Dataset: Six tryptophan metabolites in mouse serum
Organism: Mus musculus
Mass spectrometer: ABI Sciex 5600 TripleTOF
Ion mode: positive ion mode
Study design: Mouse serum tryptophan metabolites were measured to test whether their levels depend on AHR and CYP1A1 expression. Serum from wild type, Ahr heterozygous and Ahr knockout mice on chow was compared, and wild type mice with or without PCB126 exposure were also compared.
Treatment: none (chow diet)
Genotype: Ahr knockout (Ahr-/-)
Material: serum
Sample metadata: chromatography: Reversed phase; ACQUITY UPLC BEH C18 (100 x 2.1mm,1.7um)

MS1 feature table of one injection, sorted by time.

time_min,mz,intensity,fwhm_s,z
9.46,628.2504,7.0e2,18,1
9.46,527.2862,6.4e2,10,2
9.46,287.6115,6.1e2,26,2
9.46,822.3834,5.8e2,13,2
9.46,806.9149,5.6e2,8,2
9.46,546.2614,5.5e2,10,-
9.46,308.1243,5.5e2,18,-
9.46,450.2662,5.4e2,21,-
9.46,817.9061,5.4e2,8,2
9.46,286.6127,5.1e2,26,2
9.46,533.7512,4.8e2,13,2
9.46,355.2637,4.4e2,13,-
9.46,551.2010,4.4e2,23,1
9.46,584.0767,4.3e2,23,-
9.46,607.4424,4.3e2,26,-
9.46,408.2812,4.2e2,36,-
9.46,486.6378,4.1e2,21,-
9.46,819.8757,4.0e2,18,-
9.46,209.1179,4.0e2,16,-
9.46,504.7666,3.9e2,13,-
9.46,569.7156,3.7e2,21,-
9.46,598.2119,3.3e2,16,-
9.46,337.2521,3.1e2,16,-
9.46,610.2366,3.1e2,16,-
9.46,827.8615,2.9e2,28,2
9.46,830.3657,2.5e2,23,-
9.46,290.1522,2.2e2,18,-
9.46,583.3409,2.1e2,23,-
9.46,640.2034,2.0e2,16,-
9.46,810.8903,1.6e2,13,-
9.50,427.1942,6.8e2,13,-
9.50,545.7269,6.2e2,13,-
9.50,669.4022,5.5e2,16,-
9.50,792.9165,5.1e2,10,2
9.50,654.2676,5.0e2,26,-
9.50,237.1464,4.9e2,16,-
9.50,507.3119,3.9e2,18,-
9.50,637.1976,3.6e2,23,-
9.50,417.2464,3.5e2,13,-
9.50,522.8952,3.4e2,18,-
9.50,309.1286,3.1e2,13,-
9.50,652.2524,2.6e2,23,-
9.50,805.9075,2.5e2,13,-
9.50,835.3768,2.2e2,18,-
9.54,251.1257,8.9e2,10,-
9.54,567.2037,7.1e2,13,-
9.54,541.7472,5.3e2,13,2
9.54,553.2352,4.3e2,13,-
9.54,502.2849,4.2e2,23,-
9.54,346.1981,3.3e2,16,-
9.54,799.3938,3.0e2,21,-
9.54,279.1569,2.2e2,34,-
9.58,531.3032,5.4e2,23,-
9.58,549.3072,4.7e2,34,-
9.58,552.7474,2.4e2,13,-
9.58,323.1420,1.3e2,23,-
9.63,368.2124,1.9e2,23,-
9.63,484.2719,1.3e2,16,-
9.67,225.1480,1.1e3,21,-
9.67,315.0868,9.4e2,16,-
9.67,829.3748,9.4e2,13,-
9.67,317.0904,6.2e2,13,-
9.67,827.3614,6.2e2,16,-
9.67,333.8874,4.9e2,13,-
9.67,814.4066,4.9e2,13,-
9.67,288.0391,3.6e2,13,-
9.67,412.2868,3.4e2,16,-
9.67,307.1517,3.0e2,31,-
9.67,277.1070,3.0e2,31,-
9.67,414.1842,2.1e2,10,-
9.67,387.2541,1.9e2,21,-
9.71,263.1259,1.1e3,8,-
9.71,531.3108,9.0e2,13,-
9.71,297.1682,6.4e2,8,-
9.71,461.2650,5.9e2,13,-
9.71,620.2191,5.3e2,21,-
9.71,713.4328,5.1e2,18,-
9.71,574.2195,4.6e2,36,-
9.71,567.1953,4.1e2,23,-
9.71,296.1139,3.8e2,41,-
9.71,551.3410,3.7e2,18,-
9.71,208.9434,3.1e2,13,-
9.71,552.3433,3.0e2,10,-
9.71,397.1798,2.7e2,10,-
9.71,55.0075,2.4e2,26,-
9.71,521.2706,2.4e2,21,-
9.71,239.1631,2.3e2,13,-
9.71,149.0223,1.6e2,70,-
9.71,55.9337,1.4e2,31,-
9.76,532.3020,3.0e2,39,-
9.76,390.7256,9.3e1,10,-
9.80,229.1435,4.8e2,21,-
9.80,460.2542,3.7e2,36,-
9.80,381.5558,2.2e2,18,-
9.84,932.0632,5.5e2,16,-
9.84,552.2299,3.8e2,34,-
9.84,223.1333,3.0e2,18,-
9.84,757.4614,2.0e2,13,-
9.84,513.2933,2.0e2,16,-
9.84,541.2424,1.8e2,18,-
